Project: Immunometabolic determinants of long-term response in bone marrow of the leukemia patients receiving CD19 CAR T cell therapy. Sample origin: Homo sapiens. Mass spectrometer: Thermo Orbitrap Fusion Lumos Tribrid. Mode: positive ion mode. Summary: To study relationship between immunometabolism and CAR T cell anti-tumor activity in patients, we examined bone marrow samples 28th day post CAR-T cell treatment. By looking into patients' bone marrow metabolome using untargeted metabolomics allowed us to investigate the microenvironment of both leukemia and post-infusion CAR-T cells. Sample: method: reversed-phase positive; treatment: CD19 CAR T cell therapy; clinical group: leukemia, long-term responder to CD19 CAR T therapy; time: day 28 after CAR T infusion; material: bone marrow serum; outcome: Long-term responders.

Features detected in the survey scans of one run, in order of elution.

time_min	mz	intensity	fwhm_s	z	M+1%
12.93	453.246	7.2e5	23	-	-
12.93	467.262	7.0e5	27	-	-
12.94	202.217	4.1e6	8	-	-
12.94	130.159	2.6e6	12	-	-
12.94	759.573	2.5e6	12	1	33
12.94	524.371	1.9e6	12	1	33
12.94	226.952	1.9e6	4	-	-
12.94	518.322	1.8e6	6	-	-
12.94	784.585	1.7e6	15	1	47
12.94	220.133	1.6e6	8	-	-
12.94	186.222	1.5e6	6	-	-
12.94	222.149	1.5e6	4	-	-
12.94	311.147	1.5e6	18	-	-
12.94	802.595	1.1e6	15	-	-
12.94	173.201	1.0e6	5	-	-
12.94	213.113	8.9e5	6	-	-
12.94	262.180	7.7e5	4	-	-
12.94	158.964	7.1e5	7	-	-
12.94	356.168	7.1e5	7	-	-
12.94	811.604	6.9e5	6	-	-
12.94	705.583	6.3e5	3	-	-
12.95	138.091	4.1e6	5	-	-
12.95	250.144	3.0e6	2	-	-
12.95	780.552	2.4e6	11	1	54
12.95	145.170	2.4e6	5	-	-
12.95	308.186	1.3e6	3	-	-
12.95	806.567	1.1e6	8	1	50
12.95	152.107	9.4e5	2	-	-
12.95	204.138	8.1e5	2	-	-
12.95	236.165	7.4e5	5	-	-
12.95	208.133	6.2e5	7	-	-
12.96	180.102	2.7e6	2	-	-
12.96	234.149	2.5e6	2	-	-
12.96	165.113	2.1e6	5	-	-
12.96	490.280	2.1e6	2	-	-
12.96	272.150	1.5e6	3	-	-
12.98	226.012	3.5e6	5	-	-
12.98	439.820	3.1e6	5	-	-
12.98	181.015	2.7e6	5	-	-
12.99	336.909	5.2e6	4	-	-
12.99	483.841	4.8e6	5	-	-
12.99	109.515	4.8e6	3	-	-
12.99	133.975	4.7e6	5	-	-
12.99	187.981	4.7e6	4	-	-
12.99	632.769	4.5e6	5	-	-
12.99	440.818	4.1e6	5	-	-
12.99	443.813	3.8e6	5	-	-
12.99	630.774	3.8e6	4	-	-
12.99	411.826	3.6e6	3	-	-
12.99	633.768	3.0e6	6	-	-
12.99	120.026	2.8e6	3	-	-
12.99	208.021	2.7e6	6	-	-
12.99	813.603	2.7e6	6	-	-
12.99	463.328	2.7e6	3	-	-
12.99	182.022	2.4e6	5	-	-
12.99	149.952	1.6e6	4	-	-
12.99	146.955	1.5e6	5	-	-
13.00	663.678	4.9e6	5	-	-
13.00	590.745	4.2e6	5	-	-
13.00	113.518	3.9e6	5	-	-
13.00	126.967	3.9e6	5	-	-
13.00	564.746	3.5e6	5	1	50
13.00	481.845	3.5e6	6	-	-
13.00	482.843	3.3e6	3	-	-
13.00	372.794	3.0e6	5	-	-
13.00	202.996	3.0e6	5	-	-
13.00	815.600	2.8e6	3	-	-
13.00	812.606	2.5e6	5	-	-
13.00	102.954	2.3e6	3	-	-
13.00	371.797	2.2e6	6	-	-
13.00	313.892	2.2e6	3	-	-
13.00	373.792	2.1e6	6	-	-
13.00	135.970	1.7e6	5	-	-
13.00	297.879	1.6e6	4	-	-
13.00	514.748	1.4e6	5	-	-
13.01	101.964	4.5e6	3	-	-
13.01	178.290	4.1e6	9	-	-
13.01	561.752	3.9e6	4	-	-
13.01	101.008	3.7e6	5	-	-
13.01	337.907	3.5e6	6	-	-
13.01	591.744	3.4e6	5	-	-
13.01	739.674	3.4e6	3	2	70
13.01	251.861	3.4e6	6	-	-
13.01	119.957	3.4e6	5	-	-
13.01	119.975	3.2e6	3	-	-
13.01	814.602	3.2e6	3	-	-
13.01	589.747	3.1e6	3	-	-
13.01	112.516	2.7e6	5	-	-
13.01	560.754	2.6e6	7	-	-
13.01	270.869	2.5e6	3	-	-
13.01	146.988	2.2e6	5	-	-
13.01	386.824	2.0e6	7	-	-
13.01	128.963	1.9e6	3	-	-
13.01	269.871	1.8e6	4	-	-
13.01	557.772	1.8e6	7	-	-
13.01	118.978	1.8e6	6	-	-
13.01	304.922	1.5e6	4	-	-
13.02	631.772	4.8e6	5	-	-
13.02	184.002	4.4e6	5	-	-
13.02	515.746	3.2e6	5	-	-
13.02	124.964	2.8e6	5	-	-
13.02	107.019	2.8e6	6	-	-
13.02	738.675	2.6e6	5	-	-
13.02	106.520	2.4e6	6	-	-
13.02	307.915	2.4e6	8	-	-
13.02	118.028	2.3e6	5	-	-
13.02	336.917	2.1e6	5	-	-
13.02	169.984	2.0e6	4	-	-
13.02	199.001	1.8e6	3	-	-
13.02	189.982	1.5e6	6	-	-
13.02	211.011	1.4e6	5	-	-
13.03	563.748	5.1e6	5	-	-
13.03	125.962	4.5e6	4	-	-
13.03	517.742	4.0e6	7	1	49
13.03	556.772	1.8e6	5	-	-
13.03	111.029	1.3e6	3	-	-
13.03	156.981	2.3e6	5	-	-
13.03	264.893	2.2e6	5	-	-
13.03	265.890	1.9e6	4	-	-
13.03	152.071	1.9e6	5	-	-
13.03	115.954	1.4e6	6	-	-
13.03	103.930	1.2e6	3	-	-
13.03	269.100	1.2e6	7	-	-
13.04	306.917	3.4e6	7	-	-
13.04	127.966	1.4e6	9	-	-
13.04	160.004	1.3e6	7	-	-
13.05	558.769	1.7e6	6	-	-
13.05	258.937	1.4e6	5	-	-
13.05	308.913	1.0e6	4	-	-
13.06	151.035	4.5e6	5	-	-
13.06	123.040	2.6e6	8	-	-
13.06	305.919	2.4e6	6	-	-
13.06	784.584	2.0e6	12	-	-
13.06	121.065	7.3e5	4	-	-
13.07	759.572	3.3e6	14	-	-
13.07	124.087	1.8e6	4	-	-
13.07	299.964	1.8e6	3	-	-
13.08	403.059	2.4e6	6	2	60
13.08	342.870	1.2e6	5	-	-
13.08	194.118	7.4e5	4	-	-
13.09	102.034	3.8e6	3	-	-
13.09	422.574	1.1e6	4	-	-
13.10	402.560	2.5e6	4	-	-
13.10	423.073	1.6e6	7	-	-
13.11	701.188	4.8e6	8	-	-
13.11	108.518	4.6e6	3	-	-
13.11	273.917	2.3e6	4	-	-
13.11	329.094	2.3e6	8	-	-
13.11	423.844	2.3e6	2	-	-
13.11	292.925	2.2e6	4	-	-
13.11	393.573	2.2e6	4	2	46
13.11	315.942	2.1e6	3	-	-
13.11	123.080	2.0e6	14	-	-
13.11	389.061	1.8e6	7	-	-
13.11	409.574	1.6e6	2	-	-
13.11	143.997	1.5e6	4	-	-
13.11	138.091	1.4e6	4	-	-
13.11	102.536	1.1e6	5	-	-
13.11	704.187	9.8e5	6	-	-
13.11	379.742	9.1e5	7	-	-
13.11	112.978	8.9e5	6	-	-
13.11	289.890	8.4e5	3	-	-
13.11	164.990	7.1e5	5	-	-
13.11	124.076	6.8e5	11	-	-
13.11	103.955	6.4e5	4	-	-
13.12	240.100	3.0e6	8	-	-
13.12	388.562	1.4e6	6	-	-
13.12	422.846	1.2e6	3	-	-
13.12	544.775	9.3e5	7	-	-
13.13	339.622	4.7e6	6	2	34
13.13	339.123	2.1e6	5	-	-
13.13	393.074	1.9e6	6	-	-
13.13	139.018	1.8e6	8	-	-
13.13	618.237	1.7e6	5	2	55
13.13	403.150	1.4e6	3	3	108
13.13	275.912	8.2e5	4	-	-
13.13	111.039	7.0e5	9	-	-
13.13	155.985	6.2e5	3	-	-
13.14	348.109	3.9e6	7	-	-
13.14	328.095	3.8e6	7	-	-
13.14	328.594	3.8e6	7	-	-
13.14	319.109	2.7e6	4	2	40
13.14	315.028	2.6e6	7	-	-
13.14	276.633	2.1e6	8	-	-
13.14	318.659	2.1e6	7	-	-
13.14	318.610	2.0e6	3	-	-
13.14	280.171	1.9e6	8	2	51
13.14	316.025	1.8e6	9	-	-
13.14	683.216	1.5e6	4	-	-
13.14	650.438	9.5e5	6	-	-
13.14	354.932	9.1e5	6	-	-
13.14	269.643	8.3e5	6	-	-
13.14	537.807	7.5e5	4	-	-
13.15	702.187	5.3e6	7	1	56
13.15	314.030	5.1e6	7	-	-
13.15	580.292	4.9e6	8	1	28
13.15	368.841	4.0e6	6	3	96
13.15	543.773	3.9e6	4	2	53
13.15	327.596	3.2e6	7	-	-
13.15	317.660	3.0e6	8	-	-
13.15	277.133	2.8e6	5	2	42
13.15	362.850	2.2e6	5	3	59
13.15	800.424	2.0e6	3	2	119
13.15	141.989	2.0e6	4	-	-
13.15	626.724	1.9e6	4	2	101
13.15	543.273	1.7e6	6	-	-
13.15	112.967	1.5e6	34	-	-
13.15	140.962	1.4e6	15	-	-
13.15	182.962	1.3e6	17	-	-
13.15	760.578	1.2e6	11	-	-
13.15	368.509	9.1e5	4	-	-
13.15	109.522	8.5e5	6	-	-
13.15	424.072	8.5e5	7	-	-
13.15	316.927	7.8e5	6	-	-
13.15	764.522	7.5e5	7	-	-
13.16	184.073	3.5e6	10	-	-
13.16	496.374	2.5e6	10	-	-
13.16	356.054	2.2e6	7	-	-
13.16	1020.130	2.2e6	7	1	49
13.16	762.979	1.7e6	7	-	-
13.16	780.553	1.7e6	12	1	69
13.16	572.371	1.5e6	7	-	-
13.16	395.220	1.4e6	8	-	-
13.16	396.218	1.2e6	7	-	-
13.16	799.926	8.4e5	4	-	-
13.16	675.542	7.7e5	5	-	-
13.16	184.486	7.0e5	4	-	-
13.16	551.760	6.1e5	3	-	-
13.17	772.966	4.9e6	6	-	-
13.17	295.648	2.4e6	9	-	-
13.17	355.056	1.9e6	7	-	-
13.17	594.284	1.1e6	6	-	-
13.17	1048.589	1.0e6	5	1	83
13.17	771.966	2.9e6	6	-	-
13.17	299.144	2.1e6	8	2	47
13.17	119.014	1.9e6	2	-	-
13.17	289.177	1.6e6	12	-	-
13.17	546.355	9.5e5	3	-	-
13.17	347.109	7.0e5	6	-	-
13.18	318.160	3.2e6	8	-	-
13.18	520.340	1.7e6	15	-	-
13.18	466.329	1.0e6	7	-	-
13.18	551.260	1.0e6	5	-	-
13.18	268.246	6.9e5	8	-	-
13.18	621.245	6.8e5	6	-	-
13.18	143.997	6.3e5	2	-	-
13.18	828.609	6.0e5	6	-	-
13.19	526.300	3.2e6	7	2	40
13.19	1020.632	2.5e6	5	-	-
13.19	124.087	1.8e6	11	-	-
13.19	572.261	1.7e6	3	-	-
13.19	802.595	1.4e6	10	1	68
13.19	354.112	1.4e6	5	-	-
13.19	522.800	1.4e6	11	2	82
13.19	826.595	1.3e6	10	-	-
13.19	763.481	1.2e6	6	-	-
13.19	507.324	1.1e6	7	2	76
13.19	289.679	9.7e5	7	-	-
13.19	353.613	8.5e5	4	-	-
13.19	304.654	7.8e5	2	-	-
13.20	524.371	4.9e6	11	1	31
13.20	119.014	3.2e6	2	-	-
13.20	354.613	1.3e6	5	-	-
13.20	297.166	1.1e6	6	-	-
13.20	773.966	8.9e5	6	-	-
13.20	152.152	6.0e5	8	-	-
13.21	534.295	1.6e6	7	-	-
13.21	300.143	8.6e5	8	-	-
13.21	807.572	6.0e5	2	-	-
13.22	100.513	5.0e6	6	-	-
13.22	195.993	3.8e6	15	-	-
13.22	591.262	3.3e6	8	1	57
13.22	154.967	1.8e6	25	-	-
13.22	1013.653	1.7e6	5	-	-
13.22	130.522	1.6e6	7	-	-
13.22	701.559	1.5e6	15	-	-
13.22	459.248	1.4e6	8	-	-
13.22	125.964	1.1e6	23	-	-
13.22	110.008	1.0e6	10	-	-
13.23	178.991	1.5e6	18	-	-
13.23	108.023	9.9e5	11	-	-
13.24	166.983	8.6e5	5	-	-
13.26	140.951	7.6e5	12	-	-
13.27	126.972	4.6e6	20	-	-
13.27	149.988	1.7e6	19	-	-
13.27	150.996	9.1e5	21	-	-
13.28	178.288	4.5e6	5	-	-
13.29	540.304	1.9e6	9	-	-
13.30	1017.687	1.5e6	7	-	-
13.31	132.004	2.4e6	22	-	-
13.32	173.030	1.2e6	16	-	-
13.33	150.014	1.2e6	16	-	-
13.33	496.306	9.0e5	6	-	-
13.33	538.308	7.2e5	7	-	-
13.34	145.035	3.8e6	34	-	-
13.34	147.031	3.4e6	16	-	-
13.34	167.999	1.8e6	23	-	-
13.35	289.642	1.4e6	10	-	-
13.37	296.147	5.0e6	13	2	29
13.37	290.141	1.5e6	12	2	40
13.37	595.257	1.3e6	12	-	-
13.37	596.263	1.2e6	11	1	27
13.37	280.655	1.2e6	14	-	-
13.37	544.338	1.0e6	12	-	-
13.39	110.522	7.3e5	19	-	-
13.41	275.633	1.0e6	14	-	-
13.42	288.641	3.3e6	13	2	34
13.42	295.643	1.2e6	11	-	-
13.44	100.510	5.3e6	10	-	-
13.47	111.968	2.1e6	7	-	-
13.47	288.137	1.0e6	11	-	-
13.48	130.966	2.3e6	6	-	-
13.48	138.995	1.8e6	18	-	-
13.50	111.968	2.3e6	6	-	-
13.50	147.971	1.4e6	13	-	-
13.50	304.892	1.0e6	15	-	-
13.51	172.977	4.1e6	49	-	-
13.51	111.984	2.9e6	9	-	-
13.51	159.969	1.4e6	20	-	-
13.51	287.889	1.3e6	11	-	-
13.51	152.995	9.3e5	23	-	-
13.51	139.963	9.1e5	19	-	-
13.51	299.913	1.1e6	15	-	-
13.51	149.956	9.8e5	24	-	-
13.51	114.964	8.9e5	24	-	-
13.52	130.008	1.2e6	15	-	-
13.52	127.967	7.6e5	36	-	-
13.53	131.974	1.3e6	26	-	-
13.53	276.897	9.1e5	18	-	-
13.53	180.990	6.2e5	18	-	-
13.54	111.519	1.8e6	2	-	-
13.54	114.971	1.1e6	9	-	-
13.55	130.966	3.2e6	4	-	-
13.55	155.994	6.7e5	27	-	-
13.56	126.955	6.3e5	26	-	-
13.59	100.510	3.1e6	14	-	-
13.59	125.964	7.0e5	24	-	-
13.59	204.967	6.6e5	46	-	-
13.60	111.968	2.0e6	12	-	-
13.60	184.961	7.8e5	52	-	-
13.60	146.961	6.1e5	28	-	-
13.61	158.003	3.1e6	97	-	-
13.63	115.964	2.1e6	10	-	-
13.66	116.962	1.3e6	10	-	-
13.67	241.884	4.8e6	21	1	12
13.67	130.008	1.3e6	19	-	-
13.67	114.971	1.2e6	6	-	-
13.68	254.916	8.2e5	21	-	-
13.68	167.982	6.5e5	49	-	-
13.70	126.136	7.1e5	34	-	-
13.71	283.911	1.0e6	22	-	-
13.76	114.971	1.3e6	7	-	-
13.78	139.982	3.4e6	9	-	-
13.78	172.956	1.7e6	4	-	-
13.80	100.510	1.6e6	2	-	-
13.80	112.018	1.2e6	11	-	-
13.80	370.835	6.2e5	18	-	-
13.81	115.964	1.4e6	48	-	-
13.81	225.912	8.2e5	15	-	-
13.81	259.894	7.9e5	20	-	-
13.81	266.938	8.2e5	16	1	17
13.81	280.916	7.6e5	22	-	-
13.82	353.833	2.4e6	6	-	-
13.82	286.882	1.5e6	11	1	13
13.82	284.911	1.0e6	21	-	-
13.82	354.841	1.0e6	10	1	29
13.82	253.908	9.8e5	15	1	17
13.82	256.892	9.0e5	12	-	-
13.82	285.909	7.8e5	20	-	-
13.82	429.734	7.2e5	6	1	31
13.86	143.040	1.5e6	36	-	-
13.86	114.971	1.2e6	3	-	-
13.86	331.885	6.7e5	22	-	-
13.90	116.962	8.0e5	6	-	-
13.91	176.972	2.0e6	63	-	-
13.91	200.972	1.7e6	92	-	-
13.91	100.510	1.4e6	9	-	-
13.91	111.968	1.0e6	3	-	-
13.92	130.966	5.0e6	66	1	2
13.92	199.988	3.1e6	53	-	-
13.92	236.939	1.9e6	90	-	-
13.92	126.972	1.9e6	3	-	-
13.92	130.008	1.3e6	7	-	-
13.92	148.977	1.1e6	50	-	-
13.92	173.989	6.5e5	47	-	-
13.93	111.984	2.5e6	16	1	4
13.93	114.971	1.7e6	5	-	-
13.94	125.986	1.5e6	11	-	-
13.95	143.040	1.5e6	5	-	-
13.96	100.510	1.2e6	3	-	-
13.97	171.993	3.5e6	55	-	-
13.97	156.966	2.7e6	66	-	-
13.97	140.982	6.8e5	5	-	-
13.97	146.961	6.5e5	8	-	-
13.98	303.884	1.8e6	28	-	-
13.98	126.972	1.6e6	5	-	-
13.98	159.962	8.4e5	54	-	-
14.00	275.889	6.5e5	24	-	-
14.02	111.968	8.8e5	7	-	-
14.03	164.994	1.7e6	68	-	-
